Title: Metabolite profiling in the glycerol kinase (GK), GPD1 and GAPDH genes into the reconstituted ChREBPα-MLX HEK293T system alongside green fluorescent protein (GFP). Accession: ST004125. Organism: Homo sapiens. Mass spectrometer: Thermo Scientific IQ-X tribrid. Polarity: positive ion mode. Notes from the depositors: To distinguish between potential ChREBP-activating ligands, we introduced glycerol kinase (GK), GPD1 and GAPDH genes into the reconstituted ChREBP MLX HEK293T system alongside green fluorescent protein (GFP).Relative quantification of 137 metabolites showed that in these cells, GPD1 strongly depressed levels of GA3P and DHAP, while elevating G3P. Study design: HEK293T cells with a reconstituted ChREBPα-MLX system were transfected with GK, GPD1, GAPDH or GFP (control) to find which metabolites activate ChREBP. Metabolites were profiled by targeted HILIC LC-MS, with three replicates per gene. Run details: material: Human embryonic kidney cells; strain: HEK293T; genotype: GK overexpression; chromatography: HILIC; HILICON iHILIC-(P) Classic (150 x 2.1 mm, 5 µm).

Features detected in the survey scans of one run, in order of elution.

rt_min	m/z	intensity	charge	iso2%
1.55	245.139	4.5e4	-	-
1.57	766.538	6.3e5	1	-
1.57	724.528	5.3e5	-	-
1.57	750.543	4.9e5	1	-
1.57	184.061	4.2e5	-	-
1.57	748.528	4.2e5	-	-
1.57	194.118	3.8e5	-	-
1.57	790.539	2.8e5	-	-
1.57	180.102	2.8e5	-	-
1.57	583.256	2.7e5	-	-
1.57	768.552	2.6e5	-	-
1.57	764.523	2.3e5	-	-
1.57	214.090	2.0e5	-	-
1.57	271.118	1.9e5	-	-
1.57	253.107	1.7e5	-	-
1.57	752.558	1.7e5	-	-
1.57	774.544	1.7e5	-	-
1.57	279.171	1.7e5	-	-
1.57	792.553	1.6e5	-	-
1.57	208.133	1.5e5	-	-
1.57	776.559	1.0e5	-	-
1.57	200.128	9.6e4	-	-
1.57	397.272	7.8e4	-	-
1.57	197.081	7.0e4	-	-
1.57	170.089	6.4e4	-	-
1.57	275.149	6.2e4	-	-
1.57	282.135	5.9e4	-	-
1.57	86.060	5.7e4	-	-
1.57	309.074	5.6e4	-	-
1.60	245.186	4.9e5	-	-
1.60	716.523	4.6e5	-	-
1.60	744.554	3.5e5	-	-
1.60	585.270	2.5e5	-	-
1.60	217.107	2.5e5	-	-
1.60	149.023	2.3e5	-	-
1.60	584.262	2.0e5	-	-
1.60	690.507	1.8e5	-	-
1.60	259.118	1.6e5	-	-
1.60	207.102	1.5e5	-	-
1.60	281.079	1.2e5	-	-
1.60	153.055	1.1e5	-	-
1.60	283.117	1.0e5	-	-
1.60	257.102	9.0e4	-	-
1.60	346.169	8.3e4	-	-
1.60	265.106	8.2e4	-	-
1.60	313.105	7.9e4	-	-
1.60	239.091	7.8e4	-	-
1.60	147.077	7.7e4	-	-
1.60	295.095	7.4e4	-	-
1.60	348.148	6.7e4	-	-
1.60	313.128	5.7e4	-	-
1.60	355.116	5.5e4	-	-
1.60	327.144	5.4e4	-	-
1.60	267.063	5.4e4	-	-
1.60	339.143	5.2e4	-	-
1.60	292.176	5.2e4	-	-
1.60	256.126	5.1e4	-	-
1.60	325.127	5.0e4	-	-
1.60	316.122	4.6e4	-	-
1.62	526.315	4.5e5	-	-
1.62	524.299	4.4e5	-	-
1.62	601.335	3.9e5	-	-
1.62	268.104	3.8e5	-	-
1.62	599.320	3.4e5	-	-
1.62	339.290	3.4e5	-	-
1.62	341.306	2.6e5	-	-
1.62	332.153	1.7e5	-	-
1.62	348.184	1.7e5	-	-
1.62	302.208	1.5e5	-	-
1.62	223.097	1.2e5	-	-
1.62	204.123	9.1e4	-	-
1.62	190.108	8.0e4	-	-
1.65	342.239	3.7e5	-	-
1.65	315.134	3.0e5	1	-
1.65	313.238	2.3e5	-	-
1.65	141.055	7.0e4	-	-
1.65	194.154	6.6e4	-	-
1.67	231.171	5.7e5	-	-
1.67	271.191	5.5e5	-	-
1.67	304.122	4.4e5	-	-
1.67	295.191	4.1e5	-	-
1.67	218.139	4.0e5	-	-
1.67	229.107	3.9e5	-	-
1.67	258.134	3.8e5	-	-
1.67	555.294	3.8e5	-	-
1.67	241.107	3.7e5	-	-
1.67	211.097	3.5e5	-	-
1.67	309.206	2.9e5	-	-
1.67	298.165	2.4e5	-	-
1.67	277.144	1.9e5	-	-
1.67	353.233	1.6e5	-	-
1.67	285.206	1.5e5	-	-
1.67	293.211	1.5e5	-	-
1.67	328.212	1.4e5	-	-
1.67	297.206	1.4e5	-	-
1.67	349.203	1.4e5	-	-
1.67	149.133	1.3e5	-	-
1.67	295.227	1.3e5	-	-
1.67	255.196	1.2e5	-	-
1.67	193.086	1.1e5	-	-
1.67	323.148	1.0e5	-	-
1.70	832.586	5.8e5	1	-
1.70	325.201	5.8e5	-	-
1.70	244.155	5.3e5	-	-
1.70	141.091	5.0e5	-	-
1.70	834.600	4.7e5	1	-
1.70	253.180	4.6e5	-	-
1.70	332.171	4.4e5	-	-
1.70	258.170	4.3e5	-	-
1.70	281.175	4.2e5	-	-
1.70	256.155	4.0e5	-	-
1.70	309.170	4.0e5	-	-
1.70	812.615	3.9e5	1	-
1.70	181.086	3.8e5	-	-
1.70	836.616	3.6e5	-	-
1.70	300.181	3.4e5	-	-
1.70	665.307	3.4e5	-	-
1.70	295.154	3.4e5	-	-
1.70	358.223	3.2e5	-	-
1.70	299.186	3.1e5	-	-
1.70	796.620	3.0e5	-	-
1.70	790.575	2.5e5	-	-
1.70	307.191	2.4e5	-	-
1.70	818.606	2.4e5	-	-
1.70	316.212	2.3e5	-	-
1.70	820.621	2.2e5	-	-
1.70	311.222	2.2e5	-	-
1.70	212.165	2.2e5	-	-
1.70	344.207	2.1e5	-	-
1.70	267.122	2.0e5	-	-
1.70	314.196	1.9e5	-	-
1.70	339.217	1.9e5	-	-
1.70	307.154	1.9e5	-	-
1.70	270.170	1.9e5	-	-
1.70	242.139	1.9e5	-	-
1.70	337.202	1.8e5	-	-
1.70	351.217	1.8e5	-	-
1.70	313.201	1.8e5	-	-
1.70	251.149	1.8e5	-	-
1.70	321.170	1.8e5	-	-
1.70	277.180	1.7e5	-	-
1.70	221.154	1.7e5	-	-
1.70	272.186	1.7e5	-	-
1.70	263.164	1.4e5	-	-
1.70	342.192	1.4e5	-	-
1.70	383.243	1.3e5	-	-
1.70	369.228	1.3e5	-	-
1.70	291.196	1.1e5	-	-
1.70	328.176	1.1e5	-	-
1.70	365.233	1.1e5	-	-
1.70	351.180	1.1e5	-	-
1.70	284.150	1.1e5	-	-
1.70	321.207	1.1e5	-	-
1.70	241.180	9.8e4	-	-
1.70	279.122	8.1e4	-	-
1.72	772.622	6.5e5	1	-
1.72	770.606	6.4e5	1	-
1.72	766.575	4.5e5	-	-
1.72	330.192	3.9e5	-	-
1.72	814.632	3.3e5	-	-
1.72	87.400	2.7e5	-	-
1.72	239.164	2.6e5	-	-
1.72	184.073	2.1e5	-	-
1.72	360.239	1.9e5	-	-
1.72	87.401	1.8e5	-	-
1.72	288.191	1.5e5	-	-
1.72	179.143	1.3e5	-	-
1.72	357.228	8.9e4	-	-
1.75	311.186	6.7e5	1	-
1.75	81.396	6.7e5	-	-
1.75	780.553	6.6e5	1	-
1.75	297.170	6.6e5	-	-
1.75	285.170	6.5e5	-	-
1.75	315.181	6.4e5	-	-
1.75	774.599	6.4e5	1	-
1.75	692.523	6.4e5	-	-
1.75	225.112	6.2e5	-	-
1.75	316.176	6.1e5	-	-
1.75	84.509	6.1e5	-	-
1.75	742.575	6.0e5	1	-
1.75	255.159	6.0e5	1	-
1.75	195.102	5.6e5	-	-
1.75	770.510	5.5e5	1	-
1.75	251.128	5.4e5	-	-
1.75	171.102	5.4e5	-	-
1.75	265.144	5.0e5	-	-
1.75	84.511	4.9e5	-	-
1.75	113.060	4.6e5	-	-
1.75	251.164	4.5e5	-	-
1.75	235.133	4.3e5	-	-
1.75	181.122	4.2e5	-	-
1.75	279.159	4.2e5	-	-
1.75	299.149	4.1e5	-	-
1.75	327.181	4.1e5	-	-
1.75	374.218	4.0e5	-	-
1.75	293.175	4.0e5	-	-
1.75	243.159	3.9e5	-	-
1.75	798.541	3.8e5	1	-
1.75	341.196	3.8e5	-	-
1.75	339.181	3.8e5	-	-
1.75	249.149	3.7e5	-	-
1.75	81.506	3.7e5	-	-
1.75	84.285	3.7e5	-	-
1.75	125.096	3.6e5	-	-
1.75	151.112	3.5e5	-	-
1.75	169.122	3.5e5	-	-
1.75	107.086	3.4e5	-	-
1.75	346.186	3.3e5	-	-
1.75	183.137	3.3e5	-	-
1.75	329.196	3.2e5	-	-
1.75	323.186	3.2e5	-	-
1.75	325.165	3.2e5	-	-
1.75	123.117	3.1e5	-	-
1.75	311.149	3.1e5	-	-
1.75	237.112	3.0e5	-	-
1.75	84.620	2.9e5	-	-
1.75	302.160	2.9e5	-	-
1.75	346.223	2.8e5	-	-
1.75	314.160	2.8e5	-	-
1.75	221.117	2.7e5	-	-
1.75	283.191	2.6e5	-	-
1.75	285.133	2.6e5	-	-
1.75	260.186	2.6e5	-	-
1.75	155.070	2.5e5	-	-
1.75	297.133	2.5e5	-	-
1.75	327.217	2.5e5	-	-
1.75	165.127	2.4e5	-	-
1.75	265.180	2.2e5	-	-
1.75	318.137	2.2e5	-	-
1.75	304.212	2.1e5	-	-
1.75	230.139	2.0e5	-	-
1.75	353.196	2.0e5	-	-
1.75	367.212	1.9e5	-	-
1.75	199.133	1.9e5	-	-
1.75	796.526	1.9e5	-	-
1.75	388.233	1.9e5	-	-
1.75	301.201	1.9e5	-	-
1.75	337.165	1.9e5	-	-
1.75	357.191	1.8e5	-	-
1.75	267.196	1.8e5	-	-
1.75	93.070	1.8e5	-	-
1.75	320.171	1.8e5	-	-
1.75	189.127	1.8e5	-	-
1.75	147.117	1.8e5	-	-
1.75	233.117	1.8e5	-	-
1.75	175.112	1.8e5	-	-
1.75	219.138	1.8e5	-	-
1.75	290.196	1.7e5	-	-
1.75	355.212	1.7e5	-	-
1.75	233.154	1.7e5	-	-
1.75	355.175	1.6e5	-	-
1.75	217.123	1.6e5	-	-
1.75	111.044	1.6e5	-	-
1.75	223.169	1.6e5	-	-
1.75	341.159	1.6e5	-	-
1.75	222.113	1.6e5	-	-
1.75	390.249	1.6e5	-	-
1.75	390.213	1.5e5	-	-
1.75	385.223	1.5e5	-	-
1.75	365.196	1.5e5	-	-
1.75	237.185	1.4e5	-	-
1.75	371.207	1.4e5	-	-
1.75	161.096	1.3e5	-	-
1.75	335.186	1.3e5	-	-
1.75	397.222	1.3e5	-	-
1.75	197.154	1.3e5	-	-
1.75	383.207	1.3e5	-	-
1.75	343.212	1.3e5	-	-
1.75	381.228	1.3e5	-	-
1.75	293.138	1.3e5	-	-
1.75	329.160	1.2e5	-	-
1.75	177.091	1.2e5	-	-
1.75	159.117	1.2e5	-	-
1.75	300.144	1.2e5	-	-
1.75	257.175	1.1e5	-	-
1.75	127.112	1.1e5	-	-
1.75	432.260	1.1e5	-	-
1.75	143.107	1.1e5	-	-
1.75	379.212	1.0e5	-	-
1.75	376.197	9.2e4	-	-
1.75	289.165	9.0e4	-	-
1.77	95.086	6.5e5	-	-
1.77	179.107	6.5e5	1	-
1.77	98.071	6.5e5	-	-
1.77	301.165	6.0e5	-	-
1.77	195.138	5.8e5	-	-
1.77	237.149	5.5e5	1	-
1.77	243.123	5.4e5	-	-
1.77	167.107	5.4e5	-	-
1.77	213.149	4.6e5	-	-
1.77	313.165	4.3e5	-	-
1.77	109.101	4.2e5	-	-
1.77	157.086	4.1e5	-	-
1.77	227.092	4.0e5	-	-
1.77	205.122	3.7e5	-	-
1.77	376.234	3.3e5	-	-
1.77	177.128	3.1e5	-	-
1.77	281.138	3.1e5	-	-
1.77	279.094	3.0e5	-	-
1.77	287.186	3.0e5	-	-
1.77	215.092	2.6e5	-	-
1.77	99.044	2.5e5	-	-
1.77	360.202	2.5e5	-	-
1.77	273.170	2.5e5	-	-
1.77	151.075	2.3e5	-	-
1.77	235.169	1.8e5	-	-
1.77	99.081	1.8e5	-	-
1.77	125.060	1.7e5	-	-
1.77	119.086	1.6e5	-	-
1.77	191.107	1.6e5	-	-
1.77	149.096	1.5e5	-	-
1.77	404.229	1.4e5	-	-
1.77	133.101	1.4e5	-	-
1.77	191.143	1.4e5	-	-
1.77	343.175	1.3e5	-	-
1.77	135.081	1.3e5	-	-
1.77	359.208	1.1e5	-	-
1.77	369.191	1.0e5	-	-
1.77	161.133	1.0e5	-	-
1.77	117.055	8.5e4	-	-
1.77	362.182	6.8e4	-	-
1.80	251.139	6.1e5	-	-
1.80	137.096	5.9e5	-	-
1.80	139.112	5.1e5	-	-
1.80	278.160	4.9e5	-	-
1.80	237.133	4.5e5	-	-
1.80	215.128	3.8e5	-	-
1.80	209.154	3.7e5	-	-
1.80	199.097	3.4e5	-	-
1.80	190.053	2.3e5	-	-
1.80	135.117	2.2e5	-	-
1.80	232.155	2.0e5	-	-
1.80	153.128	1.4e5	-	-
1.80	137.060	8.6e4	-	-
1.82	262.165	5.1e5	-	-
1.82	227.164	4.8e5	-	-
1.82	109.065	4.5e5	-	-
1.82	245.139	4.2e5	-	-
1.82	273.134	2.8e5	-	-
1.82	273.091	2.6e5	-	-
1.82	228.123	2.2e5	-	-
1.82	311.089	2.1e5	-	-
1.82	275.149	2.0e5	-	-
1.82	87.044	1.7e5	-	-
1.82	514.288	1.5e5	-	-
1.82	113.096	1.3e5	-	-
1.82	406.244	1.2e5	-	-
1.82	283.095	1.1e5	-	-
1.82	259.118	9.4e4	-	-
1.82	332.189	8.9e4	-	-
1.84	348.202	6.6e5	-	-
1.84	287.149	6.2e5	-	-
1.84	259.154	5.4e5	-	-
1.84	180.102	4.2e5	-	-
1.84	466.330	3.7e5	-	-
1.84	201.112	3.7e5	-	-
1.84	101.060	3.2e5	-	-
1.84	173.117	2.5e5	-	-
1.84	127.075	2.5e5	-	-
1.84	332.165	2.3e5	-	-
1.84	187.097	2.1e5	-	-
1.84	331.176	2.0e5	-	-
1.84	317.196	1.8e5	-	-
1.84	729.591	1.6e5	-	-
1.84	198.149	1.5e5	-	-
1.84	289.201	1.4e5	-	-
1.84	231.159	1.4e5	-	-
1.84	262.111	1.3e5	-	-
1.84	237.124	1.3e5	-	-
1.87	464.314	6.4e5	-	-
1.87	402.234	6.0e5	-	-
1.87	261.170	5.2e5	-	-
1.87	520.334	4.6e5	-	-
1.87	254.160	4.2e5	-	-
1.87	564.360	4.2e5	-	-
1.87	259.170	3.8e5	-	-
1.87	268.176	3.8e5	-	-
1.87	83.060	3.8e5	-	-
1.87	334.187	3.5e5	-	-
1.87	167.070	3.4e5	-	-
1.87	202.108	3.4e5	-	-
1.87	158.081	3.3e5	-	-
1.87	185.117	3.0e5	-	-
1.87	314.208	2.8e5	-	-
1.87	526.293	2.8e5	-	-
1.87	162.058	2.7e5	-	-
1.87	362.218	2.5e5	-	-
1.87	246.134	2.4e5	-	-
1.87	127.056	2.3e5	-	-
1.87	217.155	2.2e5	-	-
1.87	112.087	2.2e5	-	-
1.87	278.197	2.1e5	-	-
1.87	385.245	2.0e5	-	-
1.87	345.191	1.8e5	-	-
1.87	288.145	1.8e5	-	-
1.87	297.110	1.6e5	-	-
1.87	97.101	1.6e5	-	-
1.87	334.223	1.3e5	-	-
1.87	303.181	1.3e5	-	-
1.87	224.128	1.2e5	-	-
